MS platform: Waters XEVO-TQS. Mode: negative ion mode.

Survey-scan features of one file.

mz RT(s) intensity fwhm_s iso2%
199.613 122 9.6e6 11 -
198.141 122 9.5e6 11 -
197.244 122 9.0e6 11 -
223.301 122 8.4e6 18 -
136.936 122 8.0e6 8 -
195.260 122 7.9e6 11 -
199.293 122 7.6e6 11 -
160.752 122 6.6e6 11 -
162.737 122 6.6e6 21 -
160.624 122 6.0e6 11 -
162.801 122 5.9e6 26 -
162.865 122 5.8e6 29 -
162.673 122 5.7e6 13 -
162.481 122 5.6e6 16 -
136.616 122 5.5e6 16 -
160.816 122 5.4e6 13 -
155.823 122 5.2e6 16 -
161.008 122 5.1e6 13 -
162.609 122 4.3e6 29 -
160.304 122 4.0e6 13 -
132.646 125 7.9e6 13 -
225.797 125 6.6e6 18 -
221.380 125 6.3e6 16 -
162.993 125 5.8e6 29 -
160.560 125 5.7e6 16 -
160.496 125 5.6e6 18 -
162.929 125 5.5e6 18 -
162.353 125 5.5e6 11 -
133.030 125 5.3e6 18 -
160.432 125 4.8e6 13 -
163.057 125 4.1e6 16 -
160.368 125 4.0e6 13 -
163.121 125 3.9e6 11 -
127.588 125 2.9e6 16 -
326.241 125 2.2e6 21 -
132.838 128 9.5e6 13 -
132.710 128 7.7e6 13 -
132.454 128 6.7e6 11 -
160.944 128 4.8e6 13 -
132.326 128 4.4e6 13 -
92.823 128 2.4e6 18 -
137.064 130 3.6e6 24 -
401.779 130 3.5e6 16 -
146.859 130 2.4e6 13 -
402.291 130 2.1e6 13 -
404.276 133 3.0e6 11 -
401.907 133 2.8e6 16 -
404.148 133 2.4e6 11 -
92.631 133 1.7e6 13 -
95.000 133 1.4e6 13 -
402.163 136 2.5e6 11 -
402.227 136 2.3e6 11 -
404.212 136 2.3e6 11 -
404.020 136 2.1e6 11 -
135.079 141 1.2e7 29 -
134.439 141 1.1e7 13 -
132.582 141 7.9e6 11 -
134.375 141 7.4e6 24 -
160.944 143 5.6e6 21 -
221.956 143 5.1e6 29 -
125.796 146 1.2e7 61 -
199.741 146 1.2e7 13 -
195.324 146 1.1e7 13 -
199.805 146 1.1e7 13 -
223.749 146 1.1e7 24 -
199.613 146 1.1e7 13 -
195.260 146 9.5e6 13 -
199.485 146 9.3e6 13 -
199.677 146 9.1e6 13 -
223.877 146 8.9e6 24 -
199.421 146 8.9e6 11 -
198.141 146 8.8e6 13 -
200.061 146 8.3e6 13 -
223.493 146 8.1e6 21 -
199.933 146 7.7e6 11 -
125.412 146 7.5e6 37 -
199.997 146 7.1e6 11 -
197.244 146 7.1e6 16 -
225.413 146 6.6e6 18 -
221.828 146 6.5e6 24 -
160.688 146 6.4e6 13 -
223.365 146 6.4e6 34 -
221.636 146 6.3e6 24 -
160.880 146 5.4e6 18 -
255.758 146 5.1e6 26 -
221.508 146 5.0e6 26 -
161.008 146 5.0e6 13 -
200.125 146 4.9e6 11 -
225.349 146 4.9e6 29 -
225.989 146 4.8e6 21 -
225.605 146 4.8e6 24 -
160.624 146 4.8e6 11 -
224.133 146 4.6e6 26 -
221.444 146 4.4e6 24 -
255.822 146 4.3e6 26 -
196.156 146 4.2e6 18 -
199.229 146 3.6e6 13 -
123.299 146 3.5e6 45 -
221.316 146 3.4e6 50 -
222.148 146 3.1e6 16 -
199.165 146 2.3e6 13 -
123.491 149 1.1e7 58 -
178.870 149 9.6e6 76 -
196.092 149 9.5e6 13 -
179.062 149 9.1e6 132 -
179.126 149 9.0e6 121 -
199.549 149 8.4e6 13 -
199.357 149 6.8e6 11 -
151.021 149 6.8e6 53 -
255.630 149 5.8e6 103 -
478.403 149 5.4e6 40 -
199.293 149 5.4e6 11 -
225.925 149 5.3e6 26 -
212.225 149 5.0e6 11 -
150.573 149 4.6e6 55 -
126.244 149 4.4e6 58 -
197.180 149 4.0e6 13 -
151.341 149 2.9e6 47 -
451.134 149 2.4e6 40 -
224.197 149 2.3e6 18 -
257.359 149 2.1e6 13 -
257.743 149 2.1e6 24 -
126.052 151 1.1e7 61 -
124.195 151 1.1e7 58 -
125.540 151 9.7e6 61 -
178.742 151 9.6e6 55 -
178.806 151 8.8e6 84 -
123.427 151 8.5e6 55 -
221.764 151 6.5e6 26 -
221.892 151 6.3e6 24 -
221.700 151 6.2e6 29 -
125.348 151 5.4e6 45 -
477.955 151 5.2e6 50 -
224.069 151 5.0e6 29 -
225.669 151 4.9e6 24 -
226.053 151 4.7e6 18 -
477.827 151 4.4e6 50 -
200.701 151 3.0e6 53 -
225.285 151 2.4e6 18 -
227.462 151 2.1e6 29 -
339.685 151 1.9e6 21 -
125.732 154 1.1e7 58 -
125.668 154 1.1e7 66 -
125.604 154 1.1e7 55 -
223.685 154 1.0e7 21 -
223.813 154 9.9e6 24 -
125.476 154 8.4e6 58 -
223.557 154 7.3e6 29 -
224.005 154 7.2e6 21 -
225.861 154 6.9e6 29 -
223.941 154 6.8e6 24 -
225.733 154 5.8e6 26 -
221.380 154 4.9e6 21 -
478.467 154 4.4e6 37 -
223.237 154 3.8e6 71 -
297.114 154 3.5e6 29 -
451.262 154 3.2e6 84 -
284.566 154 2.8e6 126 -
223.621 157 8.5e6 24 -
126.180 157 7.7e6 58 -
150.829 157 7.2e6 53 -
450.430 157 5.6e6 24 -
149.996 157 5.4e6 11 -
223.301 157 5.0e6 21 -
151.149 157 5.0e6 76 -
124.259 157 5.0e6 58 -
149.740 157 3.6e6 13 -
213.249 157 2.8e6 55 -
314.654 157 2.3e6 16 -
336.804 157 1.7e6 21 -
179.254 159 9.5e6 76 -
311.070 159 9.1e6 92 -
179.318 159 6.4e6 97 -
149.804 159 2.8e6 11 -
221.188 159 2.5e6 21 -
314.398 159 2.3e6 13 -
216.194 159 2.1e6 16 -
311.966 159 1.9e6 29 -
365.483 159 1.8e6 18 -
311.774 159 1.6e6 18 -
140.585 162 1.1e7 58 -
450.173 162 6.1e6 92 -
178.614 162 6.0e6 119 -
149.868 162 4.8e6 11 -
478.659 162 4.1e6 24 -
150.189 162 3.9e6 11 -
312.670 162 3.7e6 66 -
451.070 162 3.0e6 34 -
200.637 162 2.3e6 11 -
123.619 165 1.2e7 63 -
140.457 165 7.5e6 55 -
150.893 165 6.9e6 55 -
150.701 165 4.7e6 66 -
150.509 165 3.1e6 92 -
298.778 165 2.4e6 37 -
178.678 167 9.7e6 76 -
179.190 167 9.1e6 119 -
150.957 167 7.4e6 42 -
151.213 167 6.0e6 50 -
151.277 167 4.5e6 45 -
